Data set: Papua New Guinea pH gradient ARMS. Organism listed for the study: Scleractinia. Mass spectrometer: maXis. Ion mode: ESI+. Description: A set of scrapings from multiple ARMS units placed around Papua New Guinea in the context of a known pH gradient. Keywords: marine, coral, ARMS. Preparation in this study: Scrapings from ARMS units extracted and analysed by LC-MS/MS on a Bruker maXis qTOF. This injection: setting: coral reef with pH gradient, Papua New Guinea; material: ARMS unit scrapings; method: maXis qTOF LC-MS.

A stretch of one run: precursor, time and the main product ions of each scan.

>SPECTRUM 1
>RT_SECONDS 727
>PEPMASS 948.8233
| mz | abundance |
| :-: | :-: |
| 226.9885 | 100 |
| 325.1711 | 17 |
| 362.9926 | 32 |
| 378.9627 | 16 |
| 499.9886 | 16 |
| 509.3220 | 15 |
| 566.9880 | 18 |
| 608.9875 | 21 |
| 677.0233 | 21 |
| 679.0652 | 15 |
| 703.0070 | 19 |
| 742.0101 | 16 |
| 745.4899 | 15 |
| 788.0062 | 16 |

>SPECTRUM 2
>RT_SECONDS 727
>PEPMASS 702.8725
| mz | abundance |
| :-: | :-: |
| 158.9948 | 19 |
| 226.9966 | 100 |
| 227.9988 | 4 |
| 294.9976 | 12 |
| 362.9983 | 27 |
| 365.0056 | 3 |
| 431.0011 | 12 |
| 498.9934 | 4 |
| 567.0031 | 3 |

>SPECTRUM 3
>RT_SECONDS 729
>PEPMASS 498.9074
| mz | abundance |
| :-: | :-: |
| 90.9947 | 7 |
| 91.9956 | 5 |
| 123.0725 | 4 |
| 158.1473 | 4 |
| 158.9942 | 97 |
| 159.9949 | 4 |
| 160.9961 | 4 |
| 177.0083 | 5 |
| 226.9955 | 100 |
| 228.0012 | 14 |
| 229.0042 | 5 |
| 294.9879 | 4 |
| 363.3239 | 4 |
| 382.9887 | 4 |

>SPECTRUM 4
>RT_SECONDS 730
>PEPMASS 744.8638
| mz | abundance |
| :-: | :-: |
| 158.9976 | 21 |
| 226.9933 | 100 |
| 266.0096 | 20 |
| 336.9914 | 44 |
| 402.0104 | 29 |
| 403.0279 | 19 |
| 404.9943 | 40 |
| 431.0052 | 65 |
| 470.0122 | 18 |
| 472.9971 | 33 |
| 475.0110 | 18 |
| 538.0283 | 23 |
| 540.9922 | 33 |
| 608.9937 | 33 |

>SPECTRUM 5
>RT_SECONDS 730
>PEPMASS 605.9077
| mz | abundance |
| :-: | :-: |
| 130.0128 | 18 |
| 158.9955 | 31 |
| 195.0118 | 13 |
| 198.0135 | 23 |
| 200.9911 | 86 |
| 226.9957 | 100 |
| 266.0128 | 48 |
| 303.2512 | 13 |
| 336.9937 | 22 |
| 337.0984 | 12 |
| 371.2311 | 13 |
| 433.0109 | 12 |
| 446.3575 | 14 |
| 515.5647 | 13 |

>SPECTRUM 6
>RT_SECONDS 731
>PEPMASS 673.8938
| mz | abundance |
| :-: | :-: |
| 158.9925 | 26 |
| 200.9922 | 34 |
| 216.9691 | 19 |
| 226.9937 | 43 |
| 232.9652 | 17 |
| 243.9896 | 19 |
| 266.0120 | 100 |
| 268.0243 | 16 |
| 303.9622 | 18 |
| 307.0411 | 18 |
| 336.9954 | 36 |
| 403.0160 | 18 |
| 431.0054 | 24 |
| 584.9146 | 16 |

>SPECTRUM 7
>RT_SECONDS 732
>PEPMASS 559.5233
| mz | abundance |
| :-: | :-: |
| 140.9859 | 35 |
| 158.9969 | 30 |
| 200.9885 | 48 |
| 216.9657 | 31 |
| 226.9953 | 100 |
| 266.0160 | 37 |
| 337.0035 | 34 |
| 345.3045 | 34 |
| 352.9619 | 36 |
| 363.0026 | 32 |
| 420.9647 | 45 |
| 492.3540 | 30 |
| 502.9749 | 34 |
| 556.6376 | 34 |

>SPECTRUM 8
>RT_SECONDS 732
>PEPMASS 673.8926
| mz | abundance |
| :-: | :-: |
| 57.0466 | 15 |
| 158.9920 | 17 |
| 198.0110 | 17 |
| 200.9905 | 77 |
| 226.9971 | 100 |
| 266.0133 | 59 |
| 268.9881 | 14 |
| 281.1903 | 18 |
| 290.3114 | 16 |
| 336.9933 | 35 |
| 372.2674 | 16 |
| 402.0168 | 20 |
| 404.9844 | 22 |
| 430.9957 | 17 |

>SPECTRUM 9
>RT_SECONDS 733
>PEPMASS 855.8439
| mz | abundance |
| :-: | :-: |
| 158.9970 | 24 |
| 226.9973 | 100 |
| 229.0055 | 15 |
| 294.9953 | 24 |
| 311.9841 | 16 |
| 362.9973 | 55 |
| 431.0051 | 27 |
| 446.9742 | 23 |
| 447.9986 | 16 |
| 475.2847 | 17 |
| 500.0108 | 18 |
| 515.9984 | 28 |
| 597.4244 | 18 |
| 636.0089 | 16 |

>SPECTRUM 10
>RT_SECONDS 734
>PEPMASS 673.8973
| mz | abundance |
| :-: | :-: |
| 158.9937 | 25 |
| 200.9945 | 35 |
| 201.9943 | 18 |
| 226.9949 | 100 |
| 266.0168 | 77 |
| 267.0214 | 16 |
| 305.2511 | 18 |
| 334.2979 | 17 |
| 336.9946 | 48 |
| 362.9959 | 35 |
| 378.9757 | 16 |
| 402.0141 | 26 |
| 507.2335 | 17 |
| 573.2902 | 16 |

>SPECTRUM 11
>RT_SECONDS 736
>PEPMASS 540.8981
| mz | abundance |
| :-: | :-: |
| 130.0124 | 19 |
| 135.0308 | 11 |
| 158.9961 | 11 |
| 200.9895 | 100 |
| 226.9946 | 39 |
| 242.7356 | 13 |
| 247.1778 | 11 |
| 263.2138 | 13 |
| 266.0161 | 17 |
| 267.0153 | 19 |
| 269.0192 | 12 |
| 281.1337 | 11 |
| 339.2363 | 11 |
| 407.2750 | 11 |

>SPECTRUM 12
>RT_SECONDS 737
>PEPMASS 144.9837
| mz | abundance |
| :-: | :-: |
| 103.9747 | 71 |
| 105.9725 | 51 |
| 105.9889 | 25 |
| 121.9895 | 100 |
| 123.8755 | 8 |
| 123.9905 | 32 |
| 131.9845 | 68 |
| 132.1643 | 9 |
| 132.8356 | 5 |
| 133.9831 | 25 |

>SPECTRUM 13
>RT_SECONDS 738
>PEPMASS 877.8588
| mz | abundance |
| :-: | :-: |
| 158.9921 | 19 |
| 200.9971 | 20 |
| 226.9972 | 100 |
| 227.0460 | 24 |
| 334.0241 | 19 |
| 362.9953 | 31 |
| 402.0125 | 18 |
| 430.9954 | 31 |
| 470.0162 | 47 |
| 473.0024 | 21 |
| 498.9989 | 48 |
| 537.9987 | 19 |
| 771.0038 | 23 |
| 774.0779 | 19 |

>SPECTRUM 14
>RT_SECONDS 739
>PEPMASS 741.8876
| mz | abundance |
| :-: | :-: |
| 158.9969 | 19 |
| 200.9938 | 30 |
| 226.9951 | 100 |
| 266.0128 | 49 |
| 267.0199 | 17 |
| 271.0341 | 14 |
| 336.9906 | 43 |
| 337.9998 | 15 |
| 363.0002 | 18 |
| 378.9778 | 15 |
| 402.0257 | 20 |
| 404.9925 | 19 |
| 472.9989 | 15 |
| 499.0014 | 15 |

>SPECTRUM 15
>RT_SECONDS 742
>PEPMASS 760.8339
| mz | abundance |
| :-: | :-: |
| 135.0317 | 17 |
| 158.9905 | 32 |
| 218.9538 | 30 |
| 226.9943 | 100 |
| 352.9570 | 47 |
| 363.0220 | 21 |
| 404.9977 | 32 |
| 420.9702 | 37 |
| 423.2452 | 22 |
| 430.9957 | 35 |
| 437.9482 | 18 |
| 488.9661 | 22 |
| 567.0101 | 26 |
| 677.0032 | 23 |

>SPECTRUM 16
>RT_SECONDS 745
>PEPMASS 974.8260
| mz | abundance |
| :-: | :-: |
| 158.9829 | 21 |
| 226.9794 | 75 |
| 362.9677 | 34 |
| 430.9624 | 29 |
| 566.9590 | 75 |
| 569.0506 | 18 |
| 634.9614 | 33 |
| 635.9534 | 29 |
| 702.9532 | 100 |
| 770.9537 | 56 |
| 838.9496 | 39 |
| 847.9382 | 18 |
| 873.9427 | 22 |
| 906.9256 | 22 |

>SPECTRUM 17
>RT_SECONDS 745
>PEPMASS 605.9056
| mz | abundance |
| :-: | :-: |
| 130.0015 | 20 |
| 159.9840 | 16 |
| 197.9935 | 19 |
| 198.9848 | 17 |
| 200.9770 | 100 |
| 221.9922 | 16 |
| 226.9780 | 89 |
| 242.9545 | 34 |
| 243.9700 | 17 |
| 245.1154 | 18 |
| 265.9963 | 54 |
| 268.9973 | 19 |
| 329.2792 | 17 |
| 434.9424 | 24 |

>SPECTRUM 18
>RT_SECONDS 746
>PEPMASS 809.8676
| mz | abundance |
| :-: | :-: |
| 150.1422 | 36 |
| 158.9774 | 23 |
| 226.9763 | 100 |
| 265.9901 | 28 |
| 294.9703 | 27 |
| 333.9803 | 20 |
| 336.9639 | 40 |
| 362.9604 | 21 |
| 401.9780 | 56 |
| 404.9546 | 26 |
| 430.9536 | 52 |
| 500.9464 | 23 |
| 540.9372 | 26 |
| 608.9708 | 21 |

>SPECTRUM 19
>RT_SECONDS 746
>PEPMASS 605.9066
| mz | abundance |
| :-: | :-: |
| 106.9554 | 14 |
| 129.9995 | 15 |
| 158.9771 | 47 |
| 197.9928 | 34 |
| 198.9932 | 14 |
| 200.9714 | 50 |
| 218.9344 | 14 |
| 226.9736 | 100 |
| 241.2352 | 17 |
| 242.9601 | 19 |
| 265.9873 | 55 |
| 281.1965 | 15 |
| 447.9475 | 14 |
| 463.2704 | 18 |

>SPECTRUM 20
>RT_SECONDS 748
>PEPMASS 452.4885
| mz | abundance |
| :-: | :-: |
| 129.9922 | 63 |
| 130.1306 | 33 |
| 200.2141 | 51 |
| 200.9634 | 55 |
| 226.9667 | 100 |
| 228.2427 | 56 |
| 268.9496 | 41 |
| 317.2346 | 36 |
| 332.9547 | 43 |
| 339.2708 | 37 |
| 382.2209 | 37 |
| 432.3071 | 51 |
| 448.8368 | 53 |
| 450.2420 | 39 |

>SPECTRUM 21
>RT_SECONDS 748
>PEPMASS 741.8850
| mz | abundance |
| :-: | :-: |
| 120.9950 | 18 |
| 200.9628 | 55 |
| 226.9646 | 100 |
| 249.0937 | 18 |
| 265.9797 | 39 |
| 289.1890 | 18 |
| 294.9593 | 21 |
| 336.9497 | 50 |
| 362.9493 | 17 |
| 401.9631 | 36 |
| 404.9514 | 17 |
| 430.9466 | 29 |
| 469.9673 | 27 |
| 651.9138 | 19 |

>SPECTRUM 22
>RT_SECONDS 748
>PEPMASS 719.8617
| mz | abundance |
| :-: | :-: |
| 90.9810 | 17 |
| 158.9751 | 15 |
| 200.9711 | 28 |
| 226.9678 | 100 |
| 242.9450 | 33 |
| 265.9790 | 25 |
| 294.9598 | 26 |
| 336.9525 | 15 |
| 363.9466 | 15 |
| 378.9330 | 25 |
| 401.9676 | 15 |
| 430.9369 | 25 |
| 532.9116 | 19 |
| 542.9653 | 17 |

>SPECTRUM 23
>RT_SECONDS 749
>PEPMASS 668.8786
| mz | abundance |
| :-: | :-: |
| 89.8807 | 8 |
| 90.9765 | 7 |
| 158.9702 | 33 |
| 159.9680 | 13 |
| 175.0433 | 7 |
| 226.9614 | 100 |
| 271.0252 | 6 |
| 294.9483 | 10 |
| 362.9397 | 23 |
| 430.9326 | 44 |
| 431.9185 | 8 |
| 498.9251 | 22 |
| 566.9049 | 8 |
| 634.8973 | 7 |

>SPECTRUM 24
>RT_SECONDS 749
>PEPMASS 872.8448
| mz | abundance |
| :-: | :-: |
| 158.9689 | 24 |
| 226.9599 | 100 |
| 266.9776 | 15 |
| 362.9439 | 27 |
| 401.9644 | 13 |
| 430.9327 | 45 |
| 431.9435 | 15 |
| 498.9197 | 20 |
| 566.9175 | 28 |
| 567.9446 | 17 |
| 702.8922 | 25 |
| 719.9439 | 14 |
| 770.9114 | 14 |
| 838.8812 | 12 |

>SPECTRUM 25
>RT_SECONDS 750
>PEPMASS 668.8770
| mz | abundance |
| :-: | :-: |
| 158.9658 | 26 |
| 226.9558 | 100 |
| 227.9621 | 12 |
| 294.9479 | 14 |
| 362.9342 | 51 |
| 371.9084 | 8 |
| 411.9297 | 8 |
| 430.9229 | 66 |
| 431.9204 | 10 |
| 498.9047 | 17 |
| 566.8914 | 27 |
| 634.4193 | 9 |
| 634.8795 | 13 |
| 666.6041 | 8 |

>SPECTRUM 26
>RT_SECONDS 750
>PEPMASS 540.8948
| mz | abundance |
| :-: | :-: |
| 108.9418 | 14 |
| 129.9871 | 22 |
| 158.9672 | 14 |
| 174.9463 | 16 |
| 200.9539 | 100 |
| 202.9574 | 13 |
| 204.0249 | 15 |
| 218.9379 | 12 |
| 226.9531 | 58 |
| 242.9242 | 14 |
| 261.1392 | 13 |
| 324.2490 | 13 |
| 379.9306 | 13 |
| 539.3562 | 16 |

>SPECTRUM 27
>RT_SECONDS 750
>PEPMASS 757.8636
| mz | abundance |
| :-: | :-: |
| 158.9669 | 29 |
| 226.9522 | 100 |
| 268.1323 | 15 |
| 362.9311 | 16 |
| 430.9157 | 31 |
| 488.8841 | 15 |
| 498.9155 | 13 |
| 537.9091 | 16 |
| 556.8557 | 13 |
| 566.8879 | 16 |
| 676.8636 | 13 |
| 687.4520 | 15 |
| 702.8600 | 19 |
| 755.7031 | 14 |

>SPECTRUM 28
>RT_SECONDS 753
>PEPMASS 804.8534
| mz | abundance |
| :-: | :-: |
| 158.9621 | 30 |
| 226.9490 | 100 |
| 227.9526 | 21 |
| 362.9263 | 41 |
| 430.9138 | 100 |
| 431.9243 | 23 |
| 469.9301 | 23 |
| 498.9057 | 25 |
| 566.8991 | 24 |
| 567.8909 | 23 |
| 634.8712 | 23 |
| 702.8632 | 21 |
| 770.8436 | 37 |
| 802.6558 | 18 |

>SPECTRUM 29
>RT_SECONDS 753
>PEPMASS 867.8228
| mz | abundance |
| :-: | :-: |
| 158.9607 | 13 |
| 226.9504 | 100 |
| 227.9586 | 16 |
| 285.1097 | 11 |
| 294.9531 | 13 |
| 354.9141 | 18 |
| 362.9300 | 12 |
| 363.9278 | 11 |
| 401.9334 | 13 |
| 421.2329 | 11 |
| 430.9184 | 32 |
| 556.8583 | 12 |
| 566.8791 | 13 |
| 761.0177 | 13 |

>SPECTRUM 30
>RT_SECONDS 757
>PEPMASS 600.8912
| mz | abundance |
| :-: | :-: |
| 158.9619 | 25 |
| 185.0288 | 6 |
| 226.9498 | 100 |
| 265.9604 | 6 |
| 297.9969 | 5 |
| 362.9227 | 28 |
| 363.9297 | 10 |
| 366.9123 | 7 |
| 398.2421 | 6 |
| 430.9127 | 32 |
| 431.9127 | 6 |
| 472.8962 | 6 |
| 498.8971 | 25 |
| 566.8873 | 14 |

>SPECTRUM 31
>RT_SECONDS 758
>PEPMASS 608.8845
| mz | abundance |
| :-: | :-: |
| 200.9492 | 80 |
| 226.9494 | 74 |
| 249.1528 | 19 |
| 265.9574 | 28 |
| 268.9592 | 29 |
| 336.9240 | 100 |
| 362.9212 | 41 |
| 404.9118 | 31 |
| 406.9312 | 21 |
| 430.8993 | 23 |
| 434.8883 | 19 |
| 469.9017 | 24 |
| 516.9254 | 19 |
| 606.3846 | 21 |

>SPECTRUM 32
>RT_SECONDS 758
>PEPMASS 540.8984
| mz | abundance |
| :-: | :-: |
| 90.9758 | 19 |
| 129.9843 | 18 |
| 156.1370 | 18 |
| 158.9615 | 47 |
| 197.9765 | 19 |
| 200.9482 | 100 |
| 226.9489 | 49 |
| 227.9544 | 18 |
| 242.9250 | 20 |
| 265.9567 | 25 |
| 270.9713 | 17 |
| 284.7018 | 22 |
| 291.1142 | 18 |
| 375.9411 | 17 |

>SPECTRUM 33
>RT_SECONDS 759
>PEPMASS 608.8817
| mz | abundance |
| :-: | :-: |
| 174.9342 | 21 |
| 200.9499 | 41 |
| 226.9529 | 38 |
| 244.9170 | 22 |
| 265.9554 | 50 |
| 270.9782 | 32 |
| 336.9212 | 100 |
| 379.9153 | 14 |
| 380.8959 | 15 |
| 401.9269 | 15 |
| 404.9078 | 27 |
| 434.8876 | 14 |
| 473.9303 | 21 |
| 537.3578 | 15 |

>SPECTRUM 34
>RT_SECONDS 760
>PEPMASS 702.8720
| mz | abundance |
| :-: | :-: |
| 158.9628 | 17 |
| 226.9494 | 100 |
| 227.9534 | 7 |
| 228.9520 | 3 |
| 294.9366 | 17 |
| 362.9222 | 37 |
| 363.9256 | 3 |
| 430.9096 | 14 |
| 498.9022 | 8 |
| 634.8738 | 3 |

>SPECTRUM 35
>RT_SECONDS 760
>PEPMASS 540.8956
| mz | abundance |
| :-: | :-: |
| 132.9894 | 17 |
| 158.9629 | 19 |
| 174.9392 | 7 |
| 197.9779 | 13 |
| 200.9491 | 100 |
| 207.1128 | 10 |
| 224.9467 | 6 |
| 226.9459 | 21 |
| 241.9790 | 11 |
| 265.9622 | 9 |
| 270.0157 | 6 |
| 270.9747 | 9 |
| 395.1370 | 6 |
| 492.5484 | 5 |

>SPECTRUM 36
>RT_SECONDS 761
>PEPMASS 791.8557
| mz | abundance |
| :-: | :-: |
| 129.9861 | 18 |
| 135.0468 | 17 |
| 175.8116 | 21 |
| 226.9486 | 100 |
| 227.9581 | 17 |
| 228.9462 | 17 |
| 270.9780 | 17 |
| 362.9154 | 22 |
| 363.9777 | 20 |
| 407.4800 | 17 |
| 470.9101 | 17 |
| 471.9212 | 19 |
| 498.8892 | 22 |
| 745.0042 | 19 |

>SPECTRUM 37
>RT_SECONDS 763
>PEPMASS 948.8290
| mz | abundance |
| :-: | :-: |
| 158.9961 | 22 |
| 226.9958 | 100 |
| 362.9959 | 31 |
| 430.9875 | 23 |
| 541.0036 | 22 |
| 566.9991 | 24 |
| 606.0386 | 22 |
| 608.9856 | 48 |
| 677.0018 | 44 |
| 718.9597 | 21 |
| 742.0551 | 38 |
| 810.0566 | 32 |
| 813.0423 | 25 |
| 913.5316 | 22 |

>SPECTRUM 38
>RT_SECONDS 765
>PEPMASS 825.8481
| mz | abundance |
| :-: | :-: |
| 158.9866 | 26 |
| 226.9832 | 100 |
| 353.0999 | 18 |
| 362.9783 | 36 |
| 399.2034 | 16 |
| 401.9990 | 18 |
| 430.9774 | 34 |
| 488.9463 | 35 |
| 498.9739 | 22 |
| 553.0397 | 18 |
| 554.9681 | 17 |
| 556.9411 | 31 |
| 689.9678 | 17 |
| 702.9574 | 28 |

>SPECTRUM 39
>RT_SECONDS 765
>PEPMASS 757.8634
| mz | abundance |
| :-: | :-: |
| 200.9809 | 19 |
| 216.9499 | 20 |
| 226.9823 | 100 |
| 265.9965 | 30 |
| 294.9869 | 29 |
| 336.9677 | 32 |
| 352.9479 | 37 |
| 362.9729 | 38 |
| 363.9761 | 23 |
| 393.3423 | 33 |
| 402.0019 | 28 |
| 430.9778 | 65 |
| 540.9641 | 32 |
| 566.9774 | 32 |

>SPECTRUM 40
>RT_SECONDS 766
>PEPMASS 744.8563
| mz | abundance |
| :-: | :-: |
| 226.9610 | 100 |
| 336.9421 | 23 |
| 362.9417 | 21 |
| 402.9678 | 23 |
| 404.9313 | 46 |
| 430.9304 | 44 |
| 469.9615 | 15 |
| 472.9229 | 56 |
| 474.9752 | 20 |
| 515.8983 | 15 |
| 540.9182 | 48 |
| 541.9393 | 15 |
| 566.9070 | 17 |
| 632.4225 | 15 |

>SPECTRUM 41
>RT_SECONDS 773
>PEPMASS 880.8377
| mz | abundance |
| :-: | :-: |
| 226.9711 | 100 |
| 362.9593 | 29 |
| 379.9383 | 21 |
| 393.3416 | 19 |
| 430.9568 | 42 |
| 469.9736 | 23 |
| 472.9581 | 34 |
| 537.9782 | 32 |
| 540.9510 | 31 |
| 566.9482 | 30 |
| 608.9327 | 35 |
| 702.9249 | 23 |
| 741.9445 | 41 |
| 809.9347 | 24 |

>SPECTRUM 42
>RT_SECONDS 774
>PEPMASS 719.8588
| mz | abundance |
| :-: | :-: |
| 158.9826 | 18 |
| 190.9406 | 11 |
| 226.9764 | 100 |
| 239.9830 | 12 |
| 242.9516 | 20 |
| 244.9697 | 12 |
| 286.9412 | 13 |
| 294.9718 | 18 |
| 362.9697 | 31 |
| 378.9464 | 20 |
| 379.9572 | 17 |
| 401.9878 | 25 |
| 430.9584 | 11 |
| 447.8545 | 13 |

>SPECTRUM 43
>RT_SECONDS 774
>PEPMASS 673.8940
| mz | abundance |
| :-: | :-: |
| 158.9816 | 18 |
| 200.9754 | 94 |
| 226.9763 | 72 |
| 227.9812 | 26 |
| 242.9470 | 15 |
| 265.9933 | 100 |
| 271.0126 | 12 |
| 336.9604 | 65 |
| 362.9732 | 26 |
| 378.9420 | 14 |
| 402.9924 | 13 |
| 404.9526 | 13 |
| 420.9213 | 12 |
| 465.2473 | 15 |

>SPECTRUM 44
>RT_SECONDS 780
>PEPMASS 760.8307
| mz | abundance |
| :-: | :-: |
| 226.9954 | 100 |
| 227.0309 | 19 |
| 266.0250 | 20 |
| 270.1859 | 19 |
| 352.9677 | 21 |
| 354.9706 | 23 |
| 363.0006 | 20 |
| 393.3808 | 19 |
| 404.9986 | 28 |
| 420.9850 | 24 |
| 430.9922 | 30 |
| 472.9835 | 19 |
| 677.0011 | 20 |
| 757.7618 | 17 |

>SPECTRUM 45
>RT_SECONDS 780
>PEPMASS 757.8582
| mz | abundance |
| :-: | :-: |
| 226.9958 | 100 |
| 227.0339 | 20 |
| 266.0244 | 16 |
| 294.9890 | 18 |
| 352.9770 | 16 |
| 362.9962 | 95 |
| 430.9909 | 34 |
| 470.0143 | 21 |
| 472.9848 | 16 |
| 498.9916 | 27 |
| 498.9985 | 30 |
| 540.9874 | 21 |
| 609.0164 | 20 |
| 677.0016 | 18 |

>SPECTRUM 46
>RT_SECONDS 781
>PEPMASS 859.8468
| mz | abundance |
| :-: | :-: |
| 135.0302 | 23 |
| 158.9983 | 34 |
| 226.9990 | 100 |
| 271.0374 | 22 |
| 295.0142 | 28 |
| 354.9551 | 21 |
| 363.0135 | 25 |
| 431.0057 | 21 |
| 470.0463 | 22 |
| 475.0220 | 20 |
| 499.0062 | 22 |
| 583.9938 | 27 |
| 676.9846 | 21 |
| 856.9429 | 24 |

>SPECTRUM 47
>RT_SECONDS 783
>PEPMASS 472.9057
| mz | abundance |
| :-: | :-: |
| 107.9900 | 24 |
| 130.0154 | 30 |
| 135.0342 | 41 |
| 158.9918 | 27 |
| 199.0402 | 17 |
| 200.9936 | 100 |
| 201.9996 | 19 |
| 215.1346 | 23 |
| 228.0066 | 26 |
| 242.9776 | 18 |
| 243.9963 | 28 |
| 337.2609 | 21 |
| 350.0195 | 21 |
| 352.0071 | 21 |

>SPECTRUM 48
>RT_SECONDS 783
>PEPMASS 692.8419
| mz | abundance |
| :-: | :-: |
| 90.9958 | 13 |
| 158.9985 | 27 |
| 200.9948 | 36 |
| 216.9684 | 55 |
| 227.0005 | 100 |
| 241.0825 | 13 |
| 295.0025 | 13 |
| 298.9902 | 13 |
| 337.0001 | 16 |
| 352.9711 | 25 |
| 363.0074 | 23 |
| 421.9851 | 18 |
| 434.9767 | 16 |
| 473.9962 | 17 |

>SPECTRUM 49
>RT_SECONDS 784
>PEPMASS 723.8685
| mz | abundance |
| :-: | :-: |
| 159.0234 | 26 |
| 227.0359 | 100 |
| 266.0576 | 25 |
| 318.0696 | 20 |
| 363.0602 | 38 |
| 405.0609 | 24 |
| 541.0817 | 19 |
| 567.0807 | 19 |
| 591.7612 | 17 |
| 602.4476 | 18 |
| 609.1069 | 28 |
| 610.1132 | 23 |
| 629.0599 | 17 |
| 685.6846 | 19 |

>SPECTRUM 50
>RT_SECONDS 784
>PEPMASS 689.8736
| mz | abundance |
| :-: | :-: |
| 159.0249 | 47 |
| 227.0363 | 100 |
| 269.0352 | 24 |
| 277.0442 | 25 |
| 285.0228 | 30 |
| 353.0402 | 25 |
| 363.0584 | 56 |
| 402.0811 | 25 |
| 421.0507 | 34 |
| 431.0789 | 39 |
| 489.0559 | 28 |
| 499.0951 | 25 |
| 541.0969 | 32 |
| 609.1003 | 25 |

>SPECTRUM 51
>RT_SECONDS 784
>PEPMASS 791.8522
| mz | abundance |
| :-: | :-: |
| 159.0208 | 21 |
| 227.0374 | 100 |
| 243.0121 | 13 |
| 244.0185 | 14 |
| 337.0582 | 15 |
| 363.0614 | 19 |
| 403.0971 | 14 |
| 405.0538 | 13 |
| 431.0771 | 43 |
| 466.4337 | 14 |
| 473.0677 | 16 |
| 567.1024 | 32 |
| 570.1050 | 13 |
| 609.1023 | 13 |

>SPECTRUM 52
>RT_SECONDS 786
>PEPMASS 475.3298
| mz | abundance |
| :-: | :-: |
| 108.0136 | 30 |
| 172.1678 | 25 |
| 175.0134 | 21 |
| 175.0345 | 18 |
| 201.0421 | 100 |
| 205.0152 | 21 |
| 218.1216 | 24 |
| 227.0538 | 45 |
| 316.2381 | 22 |
| 321.3883 | 19 |
| 329.1429 | 24 |
| 398.4754 | 20 |
| 473.4794 | 25 |
| 473.5560 | 21 |

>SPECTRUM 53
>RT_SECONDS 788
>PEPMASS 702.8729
| mz | abundance |
| :-: | :-: |
| 158.9937 | 13 |
| 226.9957 | 100 |
| 227.9993 | 5 |
| 294.9949 | 8 |
| 362.9965 | 35 |
| 363.9984 | 3 |
| 430.9974 | 15 |
| 498.9966 | 4 |
| 567.0042 | 2 |

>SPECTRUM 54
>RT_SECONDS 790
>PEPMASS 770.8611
| mz | abundance |
| :-: | :-: |
| 158.9740 | 14 |
| 226.9648 | 100 |
| 227.9708 | 4 |
| 228.9710 | 2 |
| 294.9558 | 15 |
| 362.9481 | 44 |
| 363.9508 | 3 |
| 430.9402 | 48 |
| 431.9382 | 3 |
| 498.9287 | 11 |
| 499.9309 | 3 |
| 566.9238 | 5 |
| 634.9196 | 4 |
| 702.9092 | 4 |

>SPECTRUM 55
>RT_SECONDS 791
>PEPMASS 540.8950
| mz | abundance |
| :-: | :-: |
| 106.9516 | 7 |
| 158.9624 | 13 |
| 174.9351 | 9 |
| 200.8608 | 7 |
| 200.9502 | 100 |
| 226.9499 | 52 |
| 228.9566 | 7 |
| 238.9104 | 8 |
| 238.9345 | 7 |
| 242.9277 | 16 |
| 295.9398 | 7 |
| 310.9236 | 9 |
| 379.8611 | 7 |
| 539.1793 | 9 |

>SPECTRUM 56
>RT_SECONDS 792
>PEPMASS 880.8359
| mz | abundance |
| :-: | :-: |
| 90.9741 | 17 |
| 158.9635 | 28 |
| 226.9503 | 72 |
| 227.9585 | 33 |
| 242.9246 | 21 |
| 310.9141 | 28 |
| 362.9240 | 38 |
| 430.9120 | 59 |
| 472.9040 | 43 |
| 540.8746 | 18 |
| 608.8716 | 100 |
| 609.8756 | 17 |
| 611.8727 | 17 |
| 744.8511 | 26 |

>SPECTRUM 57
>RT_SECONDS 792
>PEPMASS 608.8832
| mz | abundance |
| :-: | :-: |
| 132.9821 | 6 |
| 158.9640 | 20 |
| 176.9401 | 5 |
| 200.9528 | 100 |
| 201.9562 | 7 |
| 226.9503 | 59 |
| 228.9706 | 8 |
| 242.9257 | 17 |
| 268.9504 | 5 |
| 336.9279 | 18 |
| 337.9333 | 5 |
| 362.9320 | 9 |
| 363.9260 | 6 |
| 378.9104 | 6 |

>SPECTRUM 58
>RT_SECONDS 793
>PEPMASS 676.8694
| mz | abundance |
| :-: | :-: |
| 158.9634 | 19 |
| 200.9514 | 100 |
| 226.9517 | 68 |
| 242.9240 | 14 |
| 268.9369 | 10 |
| 294.9401 | 10 |
| 310.9259 | 8 |
| 336.9276 | 70 |
| 362.9253 | 18 |
| 387.0273 | 7 |
| 404.9154 | 17 |
| 430.9175 | 14 |
| 442.8727 | 10 |
| 472.8979 | 7 |

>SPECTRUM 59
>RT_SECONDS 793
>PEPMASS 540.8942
| mz | abundance |
| :-: | :-: |
| 106.0764 | 10 |
| 129.9890 | 11 |
| 158.9628 | 25 |
| 184.9929 | 10 |
| 200.9536 | 100 |
| 201.9528 | 10 |
| 220.9292 | 10 |
| 226.9512 | 67 |
| 227.9569 | 10 |
| 244.9413 | 10 |
| 268.9651 | 12 |
| 288.9112 | 11 |
| 310.9271 | 13 |
| 334.8999 | 10 |

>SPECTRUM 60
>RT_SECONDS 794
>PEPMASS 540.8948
| mz | abundance |
| :-: | :-: |
| 158.9640 | 15 |
| 159.9667 | 12 |
| 200.9523 | 100 |
| 220.9392 | 16 |
| 226.9508 | 37 |
| 246.9499 | 12 |
| 264.8932 | 12 |
| 272.9378 | 21 |
| 288.9218 | 17 |
| 292.8961 | 13 |
| 304.9039 | 11 |
| 314.9380 | 11 |
| 336.9241 | 12 |
| 446.9070 | 11 |
